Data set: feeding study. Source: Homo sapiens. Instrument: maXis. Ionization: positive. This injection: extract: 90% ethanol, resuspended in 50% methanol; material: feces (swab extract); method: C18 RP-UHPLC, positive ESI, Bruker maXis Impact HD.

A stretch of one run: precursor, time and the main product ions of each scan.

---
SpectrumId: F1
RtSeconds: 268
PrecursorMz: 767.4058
data:
- [519.236, 999]
- [767.405, 699]
- [520.239, 289]
- [643.318, 107]
- [642.313, 73]
- [521.242, 60]
- [644.325, 35]
- [501.221, 31]

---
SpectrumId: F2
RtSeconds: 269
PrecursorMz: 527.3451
data:
- [133.097, 999]
- [89.067, 944]
- [177.126, 586]
- [144.088, 243]
- [166.104, 159]
- [221.156, 149]
- [87.052, 84]
- [134.099, 83]
- [124.089, 73]
- [479.283, 61]
- [131.081, 58]
- [90.070, 56]
- [287.170, 56]
- [102.076, 55]

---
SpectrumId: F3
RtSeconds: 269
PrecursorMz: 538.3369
data:
- [538.337, 999]
- [535.328, 35]
- [133.096, 35]
- [535.828, 27]
- [89.067, 23]
- [177.126, 21]
- [144.087, 16]
- [536.327, 14]
- [166.103, 8]
- [221.156, 6]

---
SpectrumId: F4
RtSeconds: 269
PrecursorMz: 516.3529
data:
- [133.096, 999]
- [89.067, 801]
- [177.125, 269]
- [102.076, 251]
- [124.090, 179]
- [80.060, 175]
- [87.051, 127]
- [73.035, 106]
- [146.105, 97]
- [155.112, 92]
- [111.082, 74]
- [209.096, 70]
- [90.072, 63]
- [237.127, 52]

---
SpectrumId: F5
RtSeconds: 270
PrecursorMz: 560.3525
data:
- [560.352, 999]
- [133.096, 30]
- [557.344, 28]
- [177.125, 22]
- [89.067, 21]
- [557.845, 18]
- [144.088, 15]
- [558.345, 10]
- [166.103, 7]
- [221.156, 6]

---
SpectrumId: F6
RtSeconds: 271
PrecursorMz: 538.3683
data:
- [133.096, 999]
- [89.067, 849]
- [102.076, 328]
- [177.126, 327]
- [124.090, 271]
- [80.061, 165]
- [87.051, 132]
- [73.034, 124]
- [155.111, 88]
- [146.105, 87]
- [134.100, 48]
- [90.070, 44]
- [131.080, 43]
- [111.081, 43]

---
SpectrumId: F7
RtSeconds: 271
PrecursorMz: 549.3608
data:
- [133.096, 999]
- [89.067, 779]
- [177.126, 562]
- [144.088, 313]
- [221.154, 159]
- [166.103, 136]
- [134.100, 82]
- [102.076, 80]
- [124.091, 66]
- [188.117, 61]
- [87.051, 56]
- [178.130, 47]
- [90.070, 43]
- [331.199, 41]

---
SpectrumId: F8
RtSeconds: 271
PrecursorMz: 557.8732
data:
- [133.096, 999]
- [89.067, 680]
- [177.126, 539]
- [144.088, 413]
- [166.102, 242]
- [221.155, 204]
- [188.118, 139]
- [178.129, 75]
- [233.089, 71]
- [535.324, 67]
- [134.100, 58]
- [210.132, 56]
- [87.051, 53]
- [479.282, 50]

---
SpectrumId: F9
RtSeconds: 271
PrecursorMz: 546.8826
data:
- [133.096, 999]
- [89.067, 750]
- [177.126, 487]
- [144.088, 282]
- [166.103, 136]
- [221.156, 124]
- [124.090, 99]
- [102.076, 92]
- [131.081, 79]
- [545.328, 73]
- [87.052, 67]
- [134.101, 54]
- [175.112, 48]
- [188.117, 43]

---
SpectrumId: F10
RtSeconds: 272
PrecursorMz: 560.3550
data:
- [560.354, 999]
- [133.097, 158]
- [89.067, 81]
- [177.126, 63]
- [557.344, 33]
- [102.076, 31]
- [124.090, 30]
- [557.847, 18]
- [87.051, 16]
- [144.089, 13]
- [134.100, 12]
- [155.111, 12]
- [146.105, 12]
- [73.034, 11]

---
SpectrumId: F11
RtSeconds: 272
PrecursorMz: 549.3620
data:
- [133.097, 999]
- [89.067, 891]
- [177.127, 511]
- [144.089, 267]
- [166.103, 150]
- [221.155, 147]
- [102.076, 113]
- [255.140, 66]
- [181.099, 62]
- [523.311, 61]
- [131.080, 58]
- [134.099, 58]
- [87.052, 57]
- [421.161, 57]

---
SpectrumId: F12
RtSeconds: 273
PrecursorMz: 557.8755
data:
- [133.097, 999]
- [89.067, 715]
- [177.126, 317]
- [102.076, 287]
- [124.091, 253]
- [73.035, 120]
- [87.051, 114]
- [80.061, 110]
- [146.105, 90]
- [155.112, 88]
- [134.100, 44]
- [131.082, 43]
- [221.157, 35]
- [144.088, 34]

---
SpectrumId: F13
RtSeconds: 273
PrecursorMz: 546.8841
data:
- [133.097, 999]
- [89.067, 665]
- [177.127, 569]
- [144.088, 364]
- [221.156, 172]
- [209.096, 156]
- [87.051, 151]
- [166.104, 144]
- [124.090, 137]
- [545.335, 132]
- [102.075, 109]
- [421.155, 97]
- [73.036, 89]
- [123.051, 85]

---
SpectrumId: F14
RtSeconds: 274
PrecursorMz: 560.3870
data:
- [133.097, 999]
- [89.068, 897]
- [177.127, 306]
- [102.077, 303]
- [124.091, 279]
- [80.062, 140]
- [73.035, 126]
- [87.052, 107]
- [146.107, 81]
- [155.112, 81]
- [134.101, 76]
- [131.082, 62]
- [221.156, 53]
- [111.083, 46]

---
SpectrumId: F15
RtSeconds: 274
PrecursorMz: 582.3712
data:
- [582.371, 999]
- [133.097, 47]
- [177.127, 30]
- [89.068, 29]
- [579.362, 26]
- [144.089, 19]
- [579.863, 17]
- [166.103, 14]
- [580.364, 11]
- [221.158, 7]

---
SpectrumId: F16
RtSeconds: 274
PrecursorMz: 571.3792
data:
- [133.097, 999]
- [89.068, 789]
- [177.127, 585]
- [144.089, 348]
- [221.157, 203]
- [166.104, 137]
- [131.082, 90]
- [102.077, 89]
- [134.101, 83]
- [188.119, 74]
- [87.052, 64]
- [124.091, 57]
- [265.187, 53]
- [155.112, 51]

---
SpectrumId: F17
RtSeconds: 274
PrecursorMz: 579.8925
data:
- [133.097, 999]
- [89.068, 604]
- [177.127, 390]
- [102.076, 223]
- [124.091, 181]
- [144.089, 94]
- [155.112, 91]
- [87.052, 90]
- [221.157, 75]
- [146.107, 71]
- [166.104, 71]
- [80.062, 66]
- [134.102, 56]
- [73.035, 55]

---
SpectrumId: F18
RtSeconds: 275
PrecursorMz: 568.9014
data:
- [133.097, 999]
- [89.067, 772]
- [177.127, 498]
- [144.089, 262]
- [567.350, 156]
- [221.158, 137]
- [124.091, 123]
- [166.103, 110]
- [102.077, 89]
- [175.112, 62]
- [87.052, 59]
- [155.111, 59]
- [73.035, 53]
- [134.099, 50]

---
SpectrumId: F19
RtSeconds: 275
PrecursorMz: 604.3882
data:
- [604.388, 999]
- [133.098, 34]
- [601.379, 27]
- [89.068, 27]
- [177.128, 25]
- [144.090, 20]
- [601.881, 17]
- [166.104, 12]
- [221.158, 10]
- [602.383, 8]
- [188.120, 8]

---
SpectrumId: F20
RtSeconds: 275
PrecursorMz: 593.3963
data:
- [133.098, 999]
- [89.068, 632]
- [177.128, 526]
- [144.090, 315]
- [166.104, 178]
- [221.157, 165]
- [188.120, 79]
- [102.077, 76]
- [124.091, 74]
- [87.052, 60]
- [155.112, 58]
- [134.100, 57]
- [178.132, 56]
- [131.082, 54]

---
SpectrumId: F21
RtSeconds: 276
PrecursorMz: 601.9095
data:
- [133.098, 999]
- [89.068, 697]
- [177.128, 662]
- [144.090, 529]
- [166.105, 379]
- [221.158, 219]
- [188.120, 140]
- [210.135, 84]
- [134.101, 82]
- [232.149, 59]
- [287.170, 59]
- [178.131, 59]
- [87.052, 55]
- [131.082, 55]

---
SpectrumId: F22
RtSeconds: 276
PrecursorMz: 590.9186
data:
- [133.098, 999]
- [89.068, 636]
- [177.128, 539]
- [144.090, 233]
- [221.158, 140]
- [166.105, 129]
- [343.195, 106]
- [87.052, 74]
- [155.113, 74]
- [124.092, 63]
- [102.077, 60]
- [131.082, 57]
- [589.363, 48]
- [188.120, 47]

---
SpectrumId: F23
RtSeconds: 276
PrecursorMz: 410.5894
data:
- [233.091, 999]
- [408.918, 862]
- [277.121, 816]
- [251.102, 799]
- [207.073, 694]
- [189.059, 557]
- [133.098, 498]
- [89.068, 448]
- [163.043, 440]
- [177.128, 427]
- [196.102, 390]
- [218.117, 314]
- [145.030, 299]
- [262.147, 293]

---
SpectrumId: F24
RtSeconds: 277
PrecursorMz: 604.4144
data:
- [133.098, 999]
- [89.068, 637]
- [177.128, 414]
- [124.092, 236]
- [102.077, 230]
- [155.113, 138]
- [146.107, 119]
- [87.052, 105]
- [80.062, 95]
- [73.036, 95]
- [134.101, 67]
- [601.381, 63]
- [221.158, 59]
- [144.090, 51]

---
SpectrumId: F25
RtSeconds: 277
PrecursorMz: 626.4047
data:
- [626.405, 999]
- [133.098, 42]
- [623.396, 26]
- [89.068, 26]
- [144.090, 26]
- [177.128, 26]
- [166.105, 17]
- [623.898, 17]
- [188.120, 10]
- [221.159, 9]
- [624.399, 8]
- [623.088, 7]

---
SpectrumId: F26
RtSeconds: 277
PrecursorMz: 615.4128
data:
- [133.098, 999]
- [89.068, 615]
- [177.128, 562]
- [144.090, 337]
- [166.105, 201]
- [221.158, 172]
- [188.120, 82]
- [124.092, 81]
- [102.077, 76]
- [134.102, 67]
- [87.052, 66]
- [131.082, 66]
- [155.113, 62]
- [178.132, 46]

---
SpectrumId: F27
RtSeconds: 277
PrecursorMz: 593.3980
data:
- [343.196, 999]
- [591.371, 346]
- [133.098, 287]
- [344.200, 252]
- [89.068, 200]
- [177.128, 190]
- [144.090, 109]
- [466.276, 86]
- [467.283, 81]
- [221.158, 58]
- [166.105, 52]
- [345.202, 46]
- [468.288, 43]
- [124.092, 34]

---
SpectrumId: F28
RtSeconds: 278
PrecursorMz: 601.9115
data:
- [133.098, 999]
- [89.068, 719]
- [177.128, 329]
- [102.077, 264]
- [124.092, 243]
- [87.052, 131]
- [80.063, 115]
- [73.036, 92]
- [146.107, 83]
- [155.113, 83]
- [131.082, 59]
- [221.158, 46]
- [111.083, 43]
- [117.102, 42]

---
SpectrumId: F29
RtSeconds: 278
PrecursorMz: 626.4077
data:
- [626.407, 999]
- [133.099, 103]
- [89.068, 55]
- [177.129, 54]
- [144.090, 27]
- [623.399, 27]
- [623.089, 21]
- [166.106, 20]
- [623.902, 14]
- [221.159, 11]
- [124.093, 11]
- [155.113, 11]
- [102.077, 10]
- [188.121, 9]

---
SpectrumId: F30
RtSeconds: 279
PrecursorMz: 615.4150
data:
- [133.099, 999]
- [89.068, 643]
- [177.129, 530]
- [144.091, 323]
- [166.106, 169]
- [221.160, 142]
- [365.183, 89]
- [124.092, 87]
- [102.078, 86]
- [131.083, 76]
- [134.102, 69]
- [188.122, 65]
- [613.355, 56]
- [87.053, 53]

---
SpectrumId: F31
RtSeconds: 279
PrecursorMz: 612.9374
data:
- [133.099, 999]
- [89.069, 765]
- [177.129, 554]
- [144.090, 208]
- [365.182, 165]
- [166.106, 137]
- [611.385, 116]
- [221.159, 109]
- [87.053, 106]
- [124.092, 98]
- [102.077, 75]
- [131.083, 55]
- [175.113, 49]
- [490.280, 48]

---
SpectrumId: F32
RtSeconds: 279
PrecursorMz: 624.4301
data:
- [133.099, 999]
- [622.087, 895]
- [89.069, 621]
- [177.129, 352]
- [102.078, 233]
- [124.093, 230]
- [155.114, 119]
- [540.056, 116]
- [146.108, 103]
- [87.053, 96]
- [80.063, 82]
- [73.036, 69]
- [134.102, 67]
- [131.083, 66]

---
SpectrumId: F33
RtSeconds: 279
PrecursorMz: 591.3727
data:
- [343.198, 999]
- [591.373, 226]
- [344.201, 221]
- [467.284, 71]
- [466.278, 70]

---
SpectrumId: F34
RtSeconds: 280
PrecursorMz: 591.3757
data:
- [343.199, 999]
- [344.203, 227]
- [591.376, 175]
- [466.280, 67]
- [467.286, 65]

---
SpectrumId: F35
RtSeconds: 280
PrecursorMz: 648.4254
data:
- [648.425, 999]
- [133.099, 61]
- [89.069, 41]
- [177.130, 41]
- [144.091, 30]
- [645.417, 26]
- [645.917, 20]
- [166.106, 19]
- [221.160, 13]
- [188.122, 11]
- [646.419, 7]
- [134.103, 6]

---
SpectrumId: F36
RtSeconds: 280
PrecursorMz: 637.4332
data:
- [133.099, 999]
- [89.069, 676]
- [177.129, 533]
- [144.091, 337]
- [166.106, 211]
- [221.160, 158]
- [87.053, 85]
- [124.093, 85]
- [102.078, 68]
- [188.122, 65]
- [134.103, 62]
- [155.114, 59]
- [131.083, 57]
- [178.134, 51]

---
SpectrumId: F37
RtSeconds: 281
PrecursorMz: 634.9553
data:
- [133.099, 999]
- [89.069, 738]
- [177.129, 582]
- [144.092, 230]
- [221.161, 149]
- [166.106, 133]
- [102.078, 115]
- [124.093, 101]
- [155.114, 80]
- [87.053, 78]
- [134.102, 62]
- [131.083, 62]
- [633.397, 57]
- [188.122, 56]

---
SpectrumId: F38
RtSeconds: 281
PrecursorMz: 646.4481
data:
- [133.099, 999]
- [89.069, 556]
- [177.130, 446]
- [124.093, 217]
- [102.078, 191]
- [155.114, 127]
- [144.091, 91]
- [146.108, 89]
- [221.160, 85]
- [87.053, 75]
- [80.063, 62]
- [134.102, 62]
- [131.083, 57]
- [166.107, 56]

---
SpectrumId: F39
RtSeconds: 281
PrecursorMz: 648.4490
data:
- [133.098, 999]
- [89.068, 656]
- [177.128, 363]
- [102.077, 251]
- [124.092, 230]
- [155.113, 128]
- [146.107, 123]
- [87.052, 116]
- [80.062, 99]
- [73.036, 79]
- [134.101, 70]
- [221.158, 65]
- [131.082, 53]
- [117.101, 46]

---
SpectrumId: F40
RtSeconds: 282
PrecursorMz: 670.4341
data:
- [670.434, 999]
- [133.098, 59]
- [144.090, 37]
- [177.128, 36]
- [89.068, 34]
- [667.424, 28]
- [166.105, 24]
- [667.926, 19]
- [188.120, 14]
- [221.158, 13]
- [668.430, 8]
- [210.135, 7]

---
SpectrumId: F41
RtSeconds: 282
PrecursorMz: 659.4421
data:
- [133.098, 999]
- [89.068, 555]
- [177.128, 540]
- [144.090, 290]
- [166.105, 181]
- [221.158, 156]
- [124.091, 81]
- [102.077, 80]
- [188.119, 75]
- [134.101, 74]
- [155.113, 68]
- [131.083, 64]
- [87.052, 64]
- [657.421, 51]

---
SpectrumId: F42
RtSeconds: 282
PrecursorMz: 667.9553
data:
- [133.098, 999]
- [89.068, 539]
- [177.128, 538]
- [144.090, 356]
- [166.105, 291]
- [221.159, 183]
- [188.120, 169]
- [124.092, 90]
- [155.113, 83]
- [102.077, 74]
- [134.102, 72]
- [131.082, 65]
- [265.188, 61]
- [210.134, 59]

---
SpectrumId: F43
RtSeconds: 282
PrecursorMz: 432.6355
data:
- [89.068, 999]
- [133.098, 841]
- [73.035, 420]
- [102.077, 304]
- [177.128, 274]
- [124.092, 225]
- [80.062, 169]
- [87.052, 127]
- [90.072, 83]
- [134.101, 80]
- [146.106, 69]
- [111.083, 52]
- [233.094, 39]
- [131.082, 37]

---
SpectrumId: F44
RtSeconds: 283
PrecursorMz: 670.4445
data:
- [133.095, 999]
- [89.066, 627]
- [177.124, 426]
- [124.089, 233]
- [102.074, 213]
- [155.109, 139]
- [87.050, 110]
- [146.103, 104]
- [80.060, 84]
- [134.098, 73]
- [221.152, 71]
- [131.079, 64]
- [73.034, 62]
- [144.086, 59]

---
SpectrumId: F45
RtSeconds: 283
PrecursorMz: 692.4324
data:
- [692.432, 999]
- [133.095, 61]
- [144.086, 38]
- [177.123, 37]
- [89.066, 30]
- [166.101, 27]
- [689.423, 27]
- [689.925, 21]
- [188.115, 15]
- [221.153, 12]
- [690.427, 9]
- [210.130, 8]
- [134.098, 5]
- [232.144, 5]

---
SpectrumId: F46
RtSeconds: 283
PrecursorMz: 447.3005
data:
- [89.066, 999]
- [133.095, 947]
- [73.034, 391]
- [102.075, 326]
- [177.123, 305]
- [124.089, 261]
- [80.060, 224]
- [87.050, 170]
- [146.103, 67]
- [134.098, 64]
- [131.079, 55]
- [90.069, 51]
- [111.081, 42]
- [155.109, 37]

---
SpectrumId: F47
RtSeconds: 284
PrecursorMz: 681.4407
data:
- [133.095, 999]
- [89.066, 576]
- [177.124, 566]
- [144.086, 285]
- [221.152, 182]
- [166.101, 175]
- [188.115, 101]
- [124.089, 91]
- [102.074, 90]
- [155.109, 78]
- [134.098, 73]
- [87.050, 69]
- [131.079, 57]
- [678.408, 49]

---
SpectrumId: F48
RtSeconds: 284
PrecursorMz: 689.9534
data:
- [133.095, 999]
- [177.124, 609]
- [89.066, 512]
- [144.086, 402]
- [166.101, 328]
- [221.153, 202]
- [188.115, 166]
- [210.129, 85]
- [155.109, 71]
- [102.074, 70]
- [87.050, 62]
- [134.098, 62]
- [232.145, 61]
- [124.090, 60]

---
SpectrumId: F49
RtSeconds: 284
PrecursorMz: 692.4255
data:
- [692.417, 999]
- [133.092, 315]
- [89.064, 168]
- [177.120, 151]
- [124.086, 60]
- [102.072, 50]
- [144.083, 40]
- [155.106, 38]
- [221.148, 34]
- [166.097, 33]
- [146.101, 32]
- [87.048, 29]
- [689.410, 25]
- [134.095, 20]

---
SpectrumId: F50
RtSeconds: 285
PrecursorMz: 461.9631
data:
- [133.092, 999]
- [89.064, 989]
- [73.032, 328]
- [102.072, 322]
- [177.120, 306]
- [124.086, 265]
- [80.058, 172]
- [87.048, 152]
- [134.095, 70]
- [146.101, 61]
- [90.067, 60]
- [111.078, 51]
- [131.075, 50]
- [155.106, 44]

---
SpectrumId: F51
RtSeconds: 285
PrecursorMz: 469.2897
data:
- [133.092, 999]
- [89.064, 914]
- [177.120, 467]
- [102.072, 275]
- [124.086, 244]
- [73.032, 200]
- [87.048, 139]
- [437.254, 137]
- [144.083, 124]
- [80.058, 116]
- [146.100, 110]
- [393.227, 105]
- [221.148, 101]
- [349.198, 86]

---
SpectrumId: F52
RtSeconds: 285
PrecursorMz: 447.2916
data:
- [89.064, 999]
- [133.092, 773]
- [73.032, 309]
- [177.120, 292]
- [102.073, 287]
- [124.086, 190]
- [87.048, 130]
- [80.058, 123]
- [134.096, 66]
- [196.095, 50]
- [90.067, 48]
- [174.079, 48]
- [447.298, 45]
- [144.081, 42]

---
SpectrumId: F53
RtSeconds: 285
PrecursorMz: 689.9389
data:
- [133.092, 999]
- [89.064, 606]
- [177.120, 398]
- [124.086, 234]
- [102.072, 232]
- [155.105, 128]
- [146.100, 119]
- [87.048, 108]
- [221.148, 78]
- [80.058, 75]
- [144.083, 61]
- [131.076, 58]
- [73.033, 56]
- [166.097, 53]

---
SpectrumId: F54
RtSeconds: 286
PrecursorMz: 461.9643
data:
- [89.063, 999]
- [133.091, 883]
- [73.032, 385]
- [102.072, 281]
- [177.118, 224]
- [80.058, 215]
- [87.048, 170]
- [124.085, 169]
- [134.093, 65]
- [131.075, 49]
- [146.098, 49]
- [90.066, 45]
- [221.147, 41]
- [155.104, 33]

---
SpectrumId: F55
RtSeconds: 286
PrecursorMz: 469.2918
data:
- [133.090, 999]
- [89.063, 975]
- [177.118, 464]
- [102.071, 327]
- [124.085, 224]
- [73.031, 217]
- [347.118, 191]
- [80.058, 144]
- [144.082, 136]
- [437.249, 118]
- [146.099, 110]
- [87.047, 104]
- [393.224, 103]
- [349.195, 96]

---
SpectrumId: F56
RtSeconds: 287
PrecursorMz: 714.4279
data:
- [714.426, 999]
- [133.091, 502]
- [89.063, 254]
- [177.118, 224]
- [124.085, 101]
- [102.071, 90]
- [155.104, 72]
- [146.099, 50]
- [221.146, 46]
- [87.048, 46]
- [144.082, 44]
- [166.095, 33]
- [711.417, 31]
- [175.102, 30]

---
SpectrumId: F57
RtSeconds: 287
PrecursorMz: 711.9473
data:
- [133.091, 999]
- [89.063, 540]
- [177.118, 438]
- [102.071, 205]
- [124.085, 203]
- [155.104, 121]
- [87.047, 101]
- [146.099, 100]
- [221.146, 94]
- [80.058, 80]
- [131.075, 71]
- [166.096, 65]
- [144.082, 59]
- [175.103, 57]

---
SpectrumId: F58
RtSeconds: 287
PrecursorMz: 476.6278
data:
- [89.063, 999]
- [133.091, 996]
- [102.071, 376]
- [73.031, 323]
- [177.118, 319]
- [124.085, 270]
- [80.058, 209]
- [87.047, 170]
- [134.094, 69]
- [146.099, 66]
- [131.075, 57]
- [90.067, 52]
- [111.077, 43]
- [155.104, 40]

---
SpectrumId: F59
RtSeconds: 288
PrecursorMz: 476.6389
data:
- [89.063, 999]
- [133.090, 860]
- [73.032, 400]
- [177.118, 312]
- [102.071, 306]
- [80.058, 231]
- [124.085, 217]
- [87.047, 165]
- [134.094, 62]
- [155.105, 58]
- [111.077, 57]
- [146.099, 50]
- [90.066, 50]
- [221.145, 43]

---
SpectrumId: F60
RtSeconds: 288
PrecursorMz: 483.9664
data:
- [133.090, 999]
- [89.063, 969]
- [177.118, 450]
- [124.085, 250]
- [102.071, 244]
- [73.031, 213]
- [144.081, 171]
- [87.047, 150]
- [481.277, 149]
- [437.249, 109]
- [146.099, 106]
- [221.145, 101]
- [482.279, 101]
- [80.058, 98]

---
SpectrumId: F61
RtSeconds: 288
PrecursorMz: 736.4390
data:
- [736.438, 999]
- [133.090, 395]
- [89.063, 205]
- [177.118, 191]
- [124.085, 72]
- [102.071, 56]
- [144.082, 55]
- [221.145, 47]
- [155.104, 47]
- [146.098, 42]
- [166.095, 40]
- [87.047, 35]
- [134.094, 28]
- [733.430, 27]

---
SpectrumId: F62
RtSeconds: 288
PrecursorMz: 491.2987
data:
- [133.090, 999]
- [89.063, 917]
- [102.071, 343]
- [177.118, 330]
- [73.031, 299]
- [124.085, 278]
- [80.058, 187]
- [87.047, 165]
- [146.099, 74]
- [134.094, 68]
- [155.104, 64]
- [90.066, 54]
- [131.074, 53]
- [221.145, 48]

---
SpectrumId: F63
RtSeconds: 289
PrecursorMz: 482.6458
data:
- [133.090, 999]
- [89.063, 979]
- [177.118, 483]
- [102.071, 280]
- [124.084, 260]
- [73.032, 235]
- [144.082, 192]
- [80.057, 188]
- [393.223, 134]
- [87.047, 130]
- [146.098, 130]
- [437.251, 113]
- [349.195, 108]
- [221.145, 95]

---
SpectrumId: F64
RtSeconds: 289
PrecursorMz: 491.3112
data:
- [89.062, 999]
- [133.089, 970]
- [102.070, 395]
- [73.031, 374]
- [177.117, 280]
- [124.084, 269]
- [80.057, 210]
- [87.047, 156]
- [134.093, 77]
- [155.103, 65]
- [146.097, 63]
- [90.066, 56]
- [131.073, 50]
- [111.076, 45]

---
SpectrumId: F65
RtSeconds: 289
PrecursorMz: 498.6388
data:
- [133.090, 999]
- [89.062, 867]
- [177.117, 496]
- [102.070, 296]
- [124.084, 242]
- [73.031, 181]
- [144.080, 150]
- [87.046, 127]
- [80.057, 125]
- [437.247, 118]
- [146.097, 116]
- [481.276, 114]
- [393.221, 109]
- [221.144, 96]

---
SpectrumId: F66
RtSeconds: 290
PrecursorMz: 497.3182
data:
- [133.089, 999]
- [89.062, 920]
- [177.117, 472]
- [102.070, 264]
- [124.084, 220]
- [73.031, 172]
- [80.057, 162]
- [481.274, 141]
- [393.220, 122]
- [144.080, 121]
- [221.144, 118]
- [87.047, 116]
- [437.246, 116]
- [146.098, 98]

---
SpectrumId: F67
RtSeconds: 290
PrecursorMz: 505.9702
data:
- [133.089, 999]
- [89.062, 824]
- [102.070, 346]
- [177.117, 332]
- [124.084, 281]
- [73.031, 242]
- [80.057, 176]
- [87.047, 137]
- [146.097, 88]
- [134.093, 74]
- [155.103, 60]
- [144.080, 55]
- [131.073, 54]
- [221.144, 52]

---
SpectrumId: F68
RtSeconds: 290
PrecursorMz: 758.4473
data:
- [758.447, 999]
- [133.089, 533]
- [89.062, 268]
- [177.117, 239]
- [124.084, 97]
- [102.070, 78]
- [155.103, 65]
- [144.080, 60]
- [221.144, 59]
- [166.095, 54]
- [146.097, 53]
- [87.046, 44]
- [134.092, 35]
- [131.074, 33]

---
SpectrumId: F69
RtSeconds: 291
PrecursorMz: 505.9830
data:
- [133.088, 999]
- [89.062, 981]
- [102.070, 388]
- [177.115, 329]
- [73.030, 322]
- [124.083, 279]
- [80.056, 237]
- [87.046, 184]
- [146.096, 80]
- [131.073, 67]
- [134.091, 67]
- [155.102, 67]
- [111.075, 54]
- [90.065, 53]

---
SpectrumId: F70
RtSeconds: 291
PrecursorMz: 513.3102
data:
- [133.088, 999]
- [89.062, 872]
- [177.115, 488]
- [102.070, 306]
- [124.083, 237]
- [73.030, 156]
- [144.079, 147]
- [146.096, 119]
- [87.046, 117]
- [80.057, 116]
- [221.142, 107]
- [481.270, 100]
- [511.283, 98]
- [437.244, 86]

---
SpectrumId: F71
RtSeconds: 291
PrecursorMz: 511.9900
data:
- [133.088, 999]
- [89.062, 814]
- [177.115, 473]
- [124.083, 254]
- [102.070, 238]
- [144.079, 159]
- [87.046, 127]
- [73.031, 119]
- [80.056, 115]
- [146.096, 105]
- [393.217, 98]
- [437.244, 98]
- [221.142, 97]
- [481.271, 86]

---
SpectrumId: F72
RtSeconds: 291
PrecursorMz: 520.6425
data:
- [133.088, 999]
- [89.062, 832]
- [102.070, 361]
- [177.115, 347]
- [124.083, 280]
- [73.030, 214]
- [80.056, 165]
- [87.046, 135]
- [146.096, 97]
- [155.102, 73]
- [134.092, 67]
- [144.079, 54]
- [221.142, 51]
- [111.075, 49]

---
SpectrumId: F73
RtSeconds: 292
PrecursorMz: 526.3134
data:
- [133.088, 999]
- [89.062, 792]
- [177.115, 497]
- [102.070, 245]
- [124.083, 238]
- [144.079, 165]
- [73.030, 135]
- [221.142, 132]
- [80.056, 124]
- [146.097, 116]
- [87.046, 109]
- [166.093, 100]
- [481.270, 97]
- [393.216, 95]

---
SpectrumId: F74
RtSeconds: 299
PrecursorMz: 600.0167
data:
- [133.082, 999]
- [89.058, 664]
- [177.108, 515]
- [124.078, 239]
- [144.073, 210]
- [102.065, 196]
- [221.132, 133]
- [166.086, 125]
- [146.090, 122]
- [87.042, 102]
- [155.095, 90]
- [80.053, 86]
- [73.027, 83]
- [188.098, 74]

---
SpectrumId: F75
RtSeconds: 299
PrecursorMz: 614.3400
data:
- [133.082, 999]
- [177.108, 568]
- [89.058, 566]
- [144.073, 308]
- [166.086, 234]
- [124.078, 193]
- [102.065, 164]
- [221.133, 163]
- [188.098, 129]
- [146.090, 104]
- [155.095, 83]
- [87.042, 82]
- [210.111, 71]
- [134.086, 66]

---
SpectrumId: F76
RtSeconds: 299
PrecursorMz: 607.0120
data:
- [133.082, 999]
- [89.058, 617]
- [177.108, 419]
- [102.065, 294]
- [124.077, 267]
- [146.090, 130]
- [80.053, 124]
- [87.042, 112]
- [73.027, 108]
- [155.095, 102]
- [144.073, 100]
- [221.133, 89]
- [131.067, 65]
- [166.086, 64]

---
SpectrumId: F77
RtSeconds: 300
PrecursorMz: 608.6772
data:
- [133.081, 999]
- [89.057, 730]
- [177.105, 392]
- [102.064, 314]
- [124.076, 287]
- [73.026, 135]
- [80.052, 129]
- [87.041, 125]
- [146.088, 125]
- [155.093, 102]
- [144.071, 92]
- [221.129, 81]
- [131.065, 59]
- [134.084, 59]

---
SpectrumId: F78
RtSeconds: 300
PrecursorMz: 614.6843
data:
- [133.081, 999]
- [89.057, 673]
- [177.105, 559]
- [124.076, 246]
- [102.064, 238]
- [144.071, 205]
- [166.084, 169]
- [221.130, 157]
- [146.088, 125]
- [87.041, 112]
- [155.093, 85]
- [80.052, 84]
- [188.096, 82]
- [73.026, 79]

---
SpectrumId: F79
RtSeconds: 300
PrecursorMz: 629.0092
data:
- [133.081, 999]
- [89.056, 592]
- [177.105, 554]
- [144.071, 227]
- [124.076, 201]
- [102.064, 189]
- [166.084, 178]
- [221.130, 154]
- [146.088, 114]
- [188.096, 97]
- [155.093, 94]
- [87.041, 93]
- [134.084, 68]
- [73.026, 66]

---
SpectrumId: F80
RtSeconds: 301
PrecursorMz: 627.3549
data:
- [133.081, 999]
- [89.057, 619]
- [177.105, 488]
- [124.076, 245]
- [102.064, 234]
- [144.071, 207]
- [166.083, 140]
- [221.129, 132]
- [87.041, 120]
- [146.088, 100]
- [155.093, 98]
- [73.026, 93]
- [80.052, 92]
- [188.096, 89]

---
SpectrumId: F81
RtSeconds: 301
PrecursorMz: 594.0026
data:
- [133.081, 999]
- [89.056, 600]
- [177.105, 382]
- [102.064, 265]
- [124.076, 196]
- [80.052, 145]
- [87.041, 112]
- [73.026, 105]
- [146.087, 92]
- [144.071, 89]
- [155.093, 83]
- [343.154, 82]
- [134.084, 66]
- [221.130, 64]

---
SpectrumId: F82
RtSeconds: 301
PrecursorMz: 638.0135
data:
- [133.078, 999]
- [89.055, 653]
- [177.102, 440]
- [124.074, 276]
- [102.062, 263]
- [144.069, 139]
- [146.086, 133]
- [87.039, 128]
- [155.090, 115]
- [80.050, 114]
- [221.126, 109]
- [73.025, 108]
- [166.081, 88]
- [134.082, 61]

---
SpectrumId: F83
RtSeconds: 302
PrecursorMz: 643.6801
data:
- [133.078, 999]
- [89.055, 576]
- [177.102, 559]
- [144.069, 264]
- [124.074, 214]
- [166.081, 182]
- [102.062, 181]
- [221.126, 171]
- [146.086, 112]
- [188.092, 105]
- [155.090, 102]
- [87.039, 86]
- [80.050, 73]
- [73.025, 70]

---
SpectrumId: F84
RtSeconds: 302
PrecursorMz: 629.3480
data:
- [133.078, 999]
- [89.055, 682]
- [177.102, 519]
- [124.074, 260]
- [144.069, 258]
- [102.062, 205]
- [166.080, 169]
- [146.086, 137]
- [221.125, 134]
- [87.039, 106]
- [80.051, 95]
- [155.090, 95]
- [188.093, 81]
- [73.025, 59]

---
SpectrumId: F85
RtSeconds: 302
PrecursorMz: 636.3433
data:
- [133.078, 999]
- [89.055, 687]
- [177.102, 456]
- [102.062, 288]
- [124.074, 274]
- [80.051, 144]
- [87.040, 135]
- [155.090, 126]
- [146.086, 125]
- [73.025, 119]
- [144.069, 116]
- [221.126, 111]
- [166.081, 68]
- [134.082, 57]

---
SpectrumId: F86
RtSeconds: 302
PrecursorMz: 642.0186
data:
- [133.078, 999]
- [89.055, 656]
- [177.102, 504]
- [102.062, 247]
- [124.073, 220]
- [144.069, 196]
- [166.080, 144]
- [221.126, 144]
- [87.040, 110]
- [146.086, 104]
- [155.091, 103]
- [188.092, 99]
- [73.025, 89]
- [134.082, 83]

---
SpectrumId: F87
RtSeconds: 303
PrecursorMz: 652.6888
data:
- [133.078, 999]
- [89.055, 689]
- [177.102, 434]
- [102.062, 296]
- [124.074, 285]
- [146.086, 132]
- [87.039, 130]
- [155.090, 130]
- [80.050, 120]
- [144.068, 114]
- [73.025, 101]
- [221.125, 92]
- [166.080, 69]
- [131.063, 65]

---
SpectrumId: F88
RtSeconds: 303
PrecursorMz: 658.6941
data:
- [133.078, 999]
- [89.055, 656]
- [177.102, 574]
- [144.069, 265]
- [124.074, 242]
- [102.062, 180]
- [166.080, 179]
- [221.125, 170]
- [188.092, 119]
- [87.039, 105]
- [146.086, 104]
- [155.090, 92]
- [131.062, 71]
- [210.105, 70]

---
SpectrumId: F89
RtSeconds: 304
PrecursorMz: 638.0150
data:
- [133.078, 999]
- [89.055, 645]
- [177.102, 402]
- [124.073, 272]
- [102.062, 238]
- [146.085, 153]
- [155.090, 134]
- [87.039, 124]
- [80.050, 122]
- [144.068, 116]
- [221.125, 102]
- [73.024, 96]
- [166.081, 93]
- [131.063, 63]

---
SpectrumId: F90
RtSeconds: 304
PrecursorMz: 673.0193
data:
- [133.078, 999]
- [177.102, 565]
- [89.055, 540]
- [144.068, 286]
- [166.081, 242]
- [221.125, 180]
- [102.062, 175]
- [124.073, 171]
- [146.085, 133]
- [188.092, 132]
- [155.090, 100]
- [87.039, 91]
- [210.104, 74]
- [232.116, 69]

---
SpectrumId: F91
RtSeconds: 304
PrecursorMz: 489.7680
data:
- [89.055, 999]
- [133.078, 957]
- [177.102, 355]
- [73.025, 331]
- [102.062, 291]
- [124.073, 287]
- [87.039, 253]
- [261.095, 247]
- [80.050, 176]
- [146.085, 125]
- [134.081, 84]
- [209.066, 84]
- [144.068, 80]
- [221.126, 78]
